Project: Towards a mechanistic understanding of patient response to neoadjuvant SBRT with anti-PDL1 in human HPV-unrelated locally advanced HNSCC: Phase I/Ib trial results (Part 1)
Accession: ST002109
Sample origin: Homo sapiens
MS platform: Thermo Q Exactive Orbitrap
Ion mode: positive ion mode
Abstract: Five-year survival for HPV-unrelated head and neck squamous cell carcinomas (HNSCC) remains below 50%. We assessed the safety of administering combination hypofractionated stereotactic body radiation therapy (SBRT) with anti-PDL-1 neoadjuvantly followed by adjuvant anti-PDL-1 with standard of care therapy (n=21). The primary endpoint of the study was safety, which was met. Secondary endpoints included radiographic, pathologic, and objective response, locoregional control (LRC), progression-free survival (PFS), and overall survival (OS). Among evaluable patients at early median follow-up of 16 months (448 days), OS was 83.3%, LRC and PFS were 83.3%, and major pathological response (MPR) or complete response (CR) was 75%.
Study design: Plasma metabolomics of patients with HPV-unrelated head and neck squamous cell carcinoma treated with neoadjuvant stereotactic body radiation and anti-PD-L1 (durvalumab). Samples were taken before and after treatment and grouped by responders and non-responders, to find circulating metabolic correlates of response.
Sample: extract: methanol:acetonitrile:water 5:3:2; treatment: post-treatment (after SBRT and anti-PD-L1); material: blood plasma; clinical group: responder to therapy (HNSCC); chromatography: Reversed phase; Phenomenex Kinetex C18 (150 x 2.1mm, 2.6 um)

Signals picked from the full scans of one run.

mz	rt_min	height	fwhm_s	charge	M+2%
329.316	2.09	2.1e4	1	-	-
122.925	2.09	1.5e4	3	-	-
725.528	2.09	8.8e3	4	-	-
305.222	2.10	2.9e4	2	-	-
83.082	2.10	2.5e4	3	-	-
311.185	2.10	2.5e4	2	-	-
112.087	2.10	2.2e4	5	-	-
87.056	2.10	1.0e4	3	-	-
623.410	2.10	9.9e3	3	-	-
797.621	2.10	9.8e3	3	-	-
381.329	2.10	8.4e3	3	-	-
798.597	2.10	8.3e3	3	-	-
765.523	2.10	8.0e3	4	-	-
387.192	2.10	3.5e4	2	-	-
71.061	2.11	3.8e4	3	-	-
488.300	2.11	1.9e4	4	-	-
249.206	2.11	9.1e3	3	-	-
295.190	2.12	2.0e4	3	-	-
300.289	2.12	1.5e4	2	-	-
279.231	2.12	6.9e3	4	-	-
536.164	2.12	4.9e3	2	-	-
286.143	2.13	2.1e5	3	1	-
172.169	2.13	1.7e4	4	-	-
743.538	2.13	5.3e3	6	-	-
295.117	2.13	5.0e3	3	-	-
437.193	2.14	5.8e4	6	1	-
119.086	2.14	4.6e4	6	-	-
453.167	2.14	4.3e4	3	1	-
372.310	2.14	3.6e4	2	-	-
281.138	2.14	3.1e4	5	-	-
422.326	2.14	1.5e4	3	-	-
82.639	2.14	1.2e4	2	-	-
137.132	2.14	9.3e3	5	-	-
299.148	2.14	8.9e3	4	-	-
153.127	2.14	6.3e3	9	-	-
81.071	2.14	5.9e3	3	-	-
134.096	2.14	5.4e3	5	-	-
213.196	2.14	5.4e3	2	-	-
201.185	2.14	4.9e3	2	-	-
304.299	2.15	8.1e4	3	1	-
585.270	2.15	1.6e4	2	-	-
106.951	2.15	5.7e3	7	-	-
212.201	2.16	8.0e4	3	1	-
258.279	2.18	1.2e4	5	-	-
703.213	2.18	5.2e3	4	-	-
248.100	2.18	4.6e3	5	-	-
256.299	2.19	1.2e5	3	1	-
352.357	2.19	7.9e4	5	1	-
398.326	2.19	4.6e4	3	1	-
149.060	2.19	1.6e4	3	-	-
302.232	2.19	1.6e4	3	-	-
312.159	2.19	1.5e4	3	-	-
337.104	2.19	9.4e3	2	-	-
296.294	2.19	8.0e3	6	-	-
315.122	2.19	7.5e3	2	-	-
129.139	2.19	7.3e3	4	-	-
285.206	2.19	7.0e3	3	-	-
170.096	2.19	6.2e3	5	-	-
668.617	2.19	6.1e3	10	-	-
227.200	2.19	4.2e3	5	-	-
299.140	2.20	1.2e4	2	-	-
194.117	2.20	4.2e3	4	-	-
279.206	2.21	1.3e4	2	-	-
357.278	2.21	1.1e4	3	-	-
195.101	2.21	7.7e3	2	-	-
213.983	2.21	4.4e3	4	-	-
281.164	2.22	3.5e4	4	1	-
281.051	2.22	1.1e4	3	-	-
783.068	2.22	7.4e3	4	-	-
186.185	2.22	5.9e3	5	-	-
424.341	2.23	1.4e5	3	1	-
298.346	2.23	8.9e3	4	-	-
797.585	2.23	6.6e3	9	-	-
222.052	2.23	4.4e3	5	-	-
142.123	2.25	6.7e3	9	-	-
616.176	2.25	6.0e3	8	-	-
796.074	2.25	5.7e3	5	-	-
186.131	2.25	7.3e3	10	-	-
133.086	2.25	5.4e3	9	-	-
611.166	2.26	8.7e3	5	-	-
185.941	2.26	8.4e3	8	-	-
128.042	2.26	6.1e3	3	-	-
151.086	2.27	5.2e3	3	-	-
828.548	2.27	4.8e3	4	-	-
267.171	2.28	3.9e4	2	-	-
219.195	2.28	1.1e4	2	-	-
209.153	2.28	7.1e3	7	-	-
86.084	2.28	6.9e3	8	-	-
391.284	2.28	6.0e3	7	-	-
109.064	2.28	5.9e3	4	-	-
235.169	2.29	1.0e4	2	-	-
450.357	2.29	9.4e3	3	-	-
356.069	2.29	9.3e3	5	-	-
170.117	2.29	7.2e3	9	-	-
315.092	2.29	6.1e3	10	-	-
160.080	2.29	5.8e3	5	-	-
101.048	2.30	7.5e3	4	-	-
192.101	2.30	6.1e3	8	-	-
163.075	2.31	1.6e4	3	-	-
232.985	2.31	1.5e4	10	-	-
174.149	2.31	5.7e3	4	-	-
86.097	2.32	4.6e4	6	-	-
146.117	2.32	3.7e4	2	-	-
366.372	2.32	3.5e4	6	1	-
83.486	2.32	2.2e4	4	-	-
253.227	2.32	2.0e4	4	-	-
136.076	2.32	1.4e4	7	-	-
239.095	2.32	9.9e3	2	-	-
134.045	2.32	9.6e3	9	-	-
341.360	2.32	9.6e3	6	-	-
759.635	2.32	8.7e3	3	-	-
248.059	2.32	8.4e3	8	-	-
130.123	2.32	8.2e3	4	-	-
209.103	2.32	7.0e3	2	-	-
332.330	2.33	4.7e4	4	-	-
399.250	2.33	2.7e4	2	-	-
219.174	2.33	1.4e4	2	-	-
128.044	2.34	8.9e3	20	-	-
101.017	2.34	8.8e3	9	-	-
100.113	2.34	8.2e3	5	-	-
149.023	2.35	7.2e4	3	-	-
340.357	2.35	4.1e4	6	-	-
402.357	2.35	2.6e4	3	-	-
301.140	2.35	2.0e4	2	-	-
190.049	2.35	1.3e4	3	-	-
272.258	2.35	1.2e4	6	-	-
333.334	2.35	1.1e4	3	-	-
136.112	2.35	8.8e3	6	-	-
153.138	2.35	7.6e3	6	-	-
126.091	2.35	6.2e3	3	-	-
400.341	2.35	1.2e5	3	1	-
279.159	2.35	8.9e4	3	1	-
205.086	2.35	2.2e4	3	-	-
130.097	2.37	6.6e3	10	-	-
798.538	2.38	1.2e4	6	-	-
132.003	2.38	8.7e3	4	-	-
172.097	2.38	7.5e3	5	-	-
228.232	2.38	8.8e3	6	-	-
112.896	2.39	1.6e4	2	-	-
181.026	2.39	1.4e4	43	-	-
368.425	2.39	8.1e3	8	-	-
241.074	2.39	8.0e3	8	-	-
162.077	2.39	7.9e3	4	-	-
146.060	2.39	7.4e3	4	-	-
89.060	2.40	9.2e3	19	-	-
116.053	2.40	8.1e3	3	-	-
140.036	2.40	7.5e3	12	-	-
372.347	2.41	2.4e4	3	-	-
170.081	2.41	1.2e4	39	-	-
118.065	2.41	1.2e4	14	-	-
233.078	2.41	8.3e3	6	-	-
206.057	2.41	7.7e3	4	-	-
76.059	2.41	1.5e4	15	-	-
142.050	2.41	1.1e4	15	-	-
147.078	2.41	8.9e3	5	-	-
114.079	2.41	6.8e3	5	-	-
113.091	2.41	6.3e3	3	-	-
326.377	2.42	3.4e4	3	-	-
108.045	2.42	1.4e4	21	-	-
185.941	2.42	1.2e4	8	-	-
158.056	2.42	9.3e3	8	-	-
429.088	2.42	9.1e3	7	-	-
140.126	2.42	8.8e3	6	-	-
139.157	2.42	8.4e3	3	-	-
192.100	2.42	8.2e3	3	-	-
298.081	2.43	2.2e4	8	-	-
129.046	2.43	1.5e4	12	-	-
783.067	2.43	1.4e4	6	-	-
390.111	2.43	1.2e4	14	-	-
538.149	2.43	1.1e4	3	-	-
207.033	2.43	1.1e4	27	-	-
669.174	2.43	1.0e4	18	-	-
256.263	2.43	1.0e4	12	-	-
595.135	2.43	9.7e3	10	-	-
161.078	2.43	9.6e3	8	-	-
612.166	2.43	9.6e3	3	-	-
159.083	2.43	9.2e3	22	-	-
115.070	2.43	8.7e3	18	-	-
182.081	2.43	8.6e3	14	-	-
216.088	2.43	8.4e3	10	-	-
151.087	2.43	7.2e3	9	-	-
136.076	2.43	1.8e4	4	-	-
81.018	2.43	1.3e4	16	-	-
86.072	2.43	9.9e3	14	-	-
127.061	2.43	9.2e3	6	-	-
189.113	2.43	9.0e3	7	-	-
82.042	2.44	1.2e4	5	-	-
391.283	2.44	1.1e4	7	-	-
111.044	2.44	8.9e3	10	-	-
196.091	2.44	6.3e3	4	-	-
284.331	2.45	1.8e4	4	-	-
85.068	2.45	1.6e4	4	-	-
79.042	2.45	8.9e3	9	-	-
192.088	2.45	8.6e3	12	-	-
83.040	2.46	2.5e4	27	-	-
447.117	2.46	1.7e4	17	-	-
167.081	2.46	8.1e3	13	-	-
147.078	2.46	7.4e3	3	-	-
154.050	2.46	6.8e3	3	-	-
100.113	2.46	6.8e3	4	-	-
128.045	2.47	1.5e4	14	-	-
356.069	2.47	1.2e4	10	-	-
160.097	2.47	1.1e4	19	-	-
156.065	2.47	9.9e3	21	-	-
146.060	2.47	9.8e3	5	-	-
121.059	2.47	8.9e3	6	-	-
315.092	2.47	8.4e3	4	-	-
123.069	2.47	8.3e3	7	-	-
140.036	2.47	7.7e3	12	-	-
189.077	2.47	7.3e3	4	-	-
203.092	2.47	7.1e3	4	-	-
216.124	2.47	6.8e3	3	-	-
219.107	2.47	6.3e3	4	-	-
162.077	2.47	7.6e3	4	-	-
72.058	2.48	7.2e3	6	-	-
281.051	2.49	1.6e4	22	-	-
145.097	2.49	9.8e3	24	-	-
124.076	2.50	9.1e3	15	-	-
783.068	2.51	1.3e4	3	-	-
85.068	2.52	1.9e4	5	-	-
180.065	2.52	8.8e3	7	-	-
67.030	2.52	7.5e3	5	-	-
126.030	2.52	7.5e3	6	-	-
172.169	2.52	7.0e3	3	-	-
556.173	2.52	7.0e3	4	-	-
110.035	2.52	5.9e3	3	-	-
830.565	2.52	8.1e3	3	-	-
122.084	2.52	7.4e3	10	-	-
121.040	2.52	5.9e3	5	-	-
654.331	2.53	1.5e5	2	1	-
637.304	2.53	5.1e4	2	-	-
659.286	2.53	3.5e4	3	-	-
343.295	2.53	3.2e4	12	-	-
682.362	2.53	2.5e4	2	-	-
136.112	2.53	1.1e4	7	-	-
85.053	2.53	9.7e3	7	-	-
156.102	2.53	9.1e3	18	-	-
86.037	2.53	9.0e3	8	-	-
111.067	2.53	8.6e3	3	-	-
101.017	2.53	7.8e3	4	-	-
192.124	2.54	9.4e3	4	-	-
184.957	2.54	8.7e3	10	-	-
154.050	2.54	8.4e3	5	-	-
140.126	2.54	8.0e3	6	-	-
702.212	2.54	6.9e3	3	-	-
83.082	2.55	2.6e4	11	-	-
82.639	2.55	2.1e4	4	-	-
115.039	2.55	2.0e4	27	-	-
75.064	2.55	1.8e4	16	-	-
669.175	2.55	1.1e4	3	-	-
147.078	2.55	1.1e4	6	-	-
139.158	2.55	8.3e3	3	-	-
134.045	2.56	7.8e3	3	-	-
168.113	2.56	7.5e3	8	-	-
186.131	2.56	7.4e3	4	-	-
70.030	2.56	7.2e3	15	-	-
143.045	2.56	7.0e3	4	-	-
610.183	2.56	1.1e4	16	-	-
154.093	2.56	7.2e3	4	-	-
144.138	2.56	6.9e3	3	-	-
90.977	2.57	5.9e4	30	-	-
548.300	2.57	1.5e4	2	-	-
152.045	2.57	8.3e3	4	-	-
299.061	2.57	6.7e3	7	-	-
158.964	2.58	1.4e4	13	-	-
80.949	2.59	1.2e5	14	-	-
138.906	2.59	9.0e3	4	-	-
248.058	2.59	1.2e4	15	-	-
391.284	2.59	8.6e3	10	-	-
121.051	2.59	7.5e3	4	-	-
269.107	2.59	7.0e3	3	-	-
132.987	2.60	1.5e4	12	-	-
315.092	2.60	1.0e4	4	-	-
162.066	2.60	8.5e3	3	-	-
182.081	2.60	8.0e3	6	-	-
866.537	2.60	7.6e3	3	-	-
595.135	2.61	1.1e4	14	-	-
100.113	2.61	1.1e4	14	-	-
156.102	2.61	1.0e4	3	-	-
185.941	2.61	9.3e3	2	-	-
219.107	2.61	9.2e3	10	-	-
147.078	2.61	7.4e3	3	-	-
140.036	2.61	7.2e3	5	-	-
256.263	2.61	7.2e3	5	-	-
82.946	2.61	4.0e4	21	-	-
556.441	2.61	2.1e4	2	-	-
85.068	2.61	1.5e4	4	-	-
101.048	2.61	1.0e4	19	-	-
136.112	2.61	9.9e3	6	-	-
130.097	2.61	9.2e3	9	-	-
227.154	2.61	8.0e3	2	-	-
196.119	2.61	7.9e3	2	-	-
120.081	2.61	7.2e3	3	-	-
512.415	2.62	2.2e4	3	-	-
136.076	2.62	1.4e4	23	-	-
374.098	2.62	1.4e4	8	-	-
124.076	2.62	9.6e3	5	-	-
180.065	2.62	9.3e3	9	-	-
234.098	2.62	7.5e3	4	-	-
429.088	2.62	7.4e3	4	-	-
206.057	2.63	7.8e3	7	-	-
424.363	2.63	3.4e4	2	-	-
468.389	2.63	3.3e4	2	-	-
135.003	2.63	1.8e4	26	-	-
128.045	2.63	1.6e4	8	-	-
169.072	2.63	1.1e4	19	-	-
153.139	2.63	1.1e4	6	-	-
194.140	2.63	1.0e4	4	-	-
115.076	2.63	1.0e4	29	-	-
86.084	2.63	1.0e4	23	-	-
150.077	2.63	1.0e4	5	-	-
127.062	2.63	8.9e3	3	-	-
134.045	2.63	8.8e3	3	-	-
72.058	2.63	8.6e3	6	-	-
380.336	2.64	2.8e4	2	-	-
147.078	2.64	1.0e4	6	-	-
213.983	2.64	8.9e3	11	-	-
336.310	2.65	3.0e4	2	-	-
319.284	2.65	1.8e4	2	-	-
139.158	2.65	1.4e4	2	-	-
168.113	2.65	1.1e4	2	-	-
179.129	2.65	1.0e4	3	-	-
140.126	2.65	8.3e3	9	-	-
114.079	2.65	6.8e3	6	-	-
430.389	2.66	3.8e4	3	1	-
85.061	2.66	8.0e3	4	-	-
200.201	2.66	7.8e3	3	-	-
96.922	2.66	1.9e4	13	-	-
121.975	2.66	1.4e4	12	-	-
86.097	2.67	5.2e4	5	-	-
122.925	2.67	2.2e4	3	-	-
112.896	2.67	2.0e4	12	-	-
168.065	2.67	1.2e4	26	-	-
114.043	2.67	9.4e3	3	-	-
158.056	2.67	9.4e3	13	-	-
390.112	2.67	9.1e3	8	-	-
82.042	2.67	8.9e3	8	-	-
184.957	2.67	8.6e3	5	-	-
203.092	2.67	8.2e3	5	-	-
106.951	2.67	6.2e3	2	-	-
126.103	2.68	9.4e4	27	-	-
85.068	2.68	1.6e4	10	-	-
315.092	2.68	7.6e3	2	-	-
428.373	2.69	3.1e4	4	1	-
83.486	2.70	1.8e4	9	-	-
147.078	2.70	1.0e4	7	-	-
155.106	2.70	8.7e3	12	-	-
111.044	2.70	7.4e3	4	-	-
115.070	2.70	7.3e3	5	-	-
257.114	2.70	7.1e3	3	-	-
124.076	2.70	6.6e3	3	-	-
154.050	2.70	6.5e3	4	-	-
798.538	2.71	1.8e4	13	-	-
570.457	2.71	1.3e4	3	-	-
149.090	2.71	7.7e3	3	-	-
83.082	2.72	1.7e4	11	-	-
161.078	2.72	9.9e3	3	-	-
185.941	2.72	9.4e3	7	-	-
151.086	2.72	8.7e3	9	-	-
89.060	2.72	7.0e3	3	-	-
556.172	2.72	1.7e4	3	-	-
86.037	2.72	9.3e3	5	-	-
196.119	2.73	8.6e3	3	-	-
241.074	2.74	1.0e4	3	-	-
134.045	2.74	7.9e3	2	-	-
804.550	2.74	9.6e4	2	-	-
554.175	2.74	6.4e4	5	1	-
281.247	2.74	4.4e4	2	-	-
83.040	2.74	2.2e4	8	-	-
450.378	2.74	1.8e4	2	-	-
438.378	2.74	1.7e4	7	-	-
526.431	2.74	1.7e4	5	-	-
482.404	2.74	1.6e4	5	-	-
795.570	2.74	1.6e4	4	-	-
783.067	2.74	1.4e4	10	-	-
400.378	2.74	1.3e4	4	-	-
736.574	2.74	1.2e4	26	-	-
538.149	2.74	1.2e4	10	-	-
67.030	2.74	9.8e3	9	-	-
684.202	2.74	8.3e3	4	-	-
702.211	2.74	8.1e3	4	-	-
612.166	2.74	7.9e3	3	-	-
230.103	2.74	7.1e3	8	-	-
140.037	2.74	6.9e3	5	-	-
394.352	2.75	1.7e4	4	-	-
119.082	2.75	1.3e4	17	-	-
226.216	2.75	1.1e4	6	-	-
350.326	2.75	1.0e4	6	-	-
256.263	2.75	9.2e3	8	-	-
86.072	2.75	9.1e3	4	-	-
194.140	2.75	9.0e3	5	-	-
155.118	2.75	8.9e3	4	-	-
115.076	2.75	8.7e3	5	-	-
169.145	2.75	8.5e3	3	-	-
159.083	2.75	7.3e3	4	-	-
133.076	2.75	6.6e3	5	-	-
216.088	2.76	1.1e4	10	-	-
207.032	2.77	8.0e3	4	-	-
151.087	2.77	7.9e3	2	-	-
132.987	2.79	9.8e3	3	-	-
